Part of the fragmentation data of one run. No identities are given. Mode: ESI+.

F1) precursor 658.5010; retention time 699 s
peaks:
  204.1161: 1283
  320.1224: 1195
  338.1160: 1213
  490.3544: 1335
  546.3644: 1617
  547.3821: 1775
  590.4782: 1195
  655.4924: 1160
  656.4842: 2003
  658.4989: 10000

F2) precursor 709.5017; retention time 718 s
peaks:
  177.1117: 899
  335.2539: 1101
  457.2515: 992
  457.2812: 1302
  515.1540: 899
  641.5112: 10000
  642.5165: 3628
  642.6516: 961
  690.1050: 945
  707.4572: 915

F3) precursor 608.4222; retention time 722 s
peaks:
  115.0751: 1265
  125.0888: 1179
  130.1638: 1196
  137.1379: 1248
  151.0795: 1161
  175.9334: 1213
  208.1290: 1109
  276.2032: 1144
  369.1506: 1092
  608.4229: 10000

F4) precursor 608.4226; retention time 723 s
peaks:
  87.0462: 1840
  138.0755: 1071
  191.1049: 1196
  223.1396: 1036
  270.9757: 982
  336.2807: 1000
  343.2609: 1214
  422.2301: 1018
  564.3720: 982
  608.4208: 10000

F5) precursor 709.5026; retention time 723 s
peaks:
  90.9807: 1092
  117.0561: 1013
  226.9596: 997
  269.9328: 1108
  640.0885: 1108
  641.3564: 1108
  641.5181: 10000
  642.5149: 3765
  706.5193: 1377
  707.4893: 3086

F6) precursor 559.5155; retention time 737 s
peaks:
  90.9749: 4165
  124.0451: 2240
  183.0558: 1956
  223.8865: 2019
  289.1713: 1987
  366.9854: 1987
  513.2854: 1862
  557.4337: 2397
  557.4791: 2744
  559.5093: 10000

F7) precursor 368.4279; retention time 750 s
peaks:
  148.1722: 672
  158.9651: 737
  165.0167: 639
  184.1950: 639
  213.1200: 791
  261.2619: 693
  324.3264: 4583
  325.3282: 2004
  350.1841: 682
  368.4290: 10000

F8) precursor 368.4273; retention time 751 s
peaks:
  82.9437: 655
  133.0859: 701
  140.9074: 724
  184.8862: 804
  196.1064: 735
  233.9888: 655
  255.0084: 690
  324.3263: 3013
  325.3281: 862
  368.4283: 10000

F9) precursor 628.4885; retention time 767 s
peaks:
  85.0747: 1530
  158.9615: 2151
  174.1186: 1442
  243.0900: 1486
  254.9528: 1796
  337.1882: 1708
  475.2987: 1552
  560.4342: 1663
  560.5023: 10000
  561.4972: 3770

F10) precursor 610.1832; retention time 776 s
peaks:
  149.0438: 2527
  221.0851: 2581
  239.0910: 2491
  241.0880: 2244
  285.0097: 4753
  355.0686: 10000
  356.0655: 3411
  415.0341: 3074
  418.9904: 3762
  491.0484: 1997

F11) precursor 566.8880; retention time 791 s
peaks:
  158.9631: 1259
  226.9498: 10000
  226.9897: 1442
  233.1829: 1487
  263.1439: 1578
  294.9355: 3203
  362.9306: 2289
  371.1727: 1442
  431.0952: 1282
  443.2981: 1442

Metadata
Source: Mus musculus
Acquired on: maXis
Sex: female
Extract: ethanol-water (9:1)
Genotype: specific pathogen free
Health: healthy
Method: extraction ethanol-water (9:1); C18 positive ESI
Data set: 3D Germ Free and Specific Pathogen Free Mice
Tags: mouse
Accession: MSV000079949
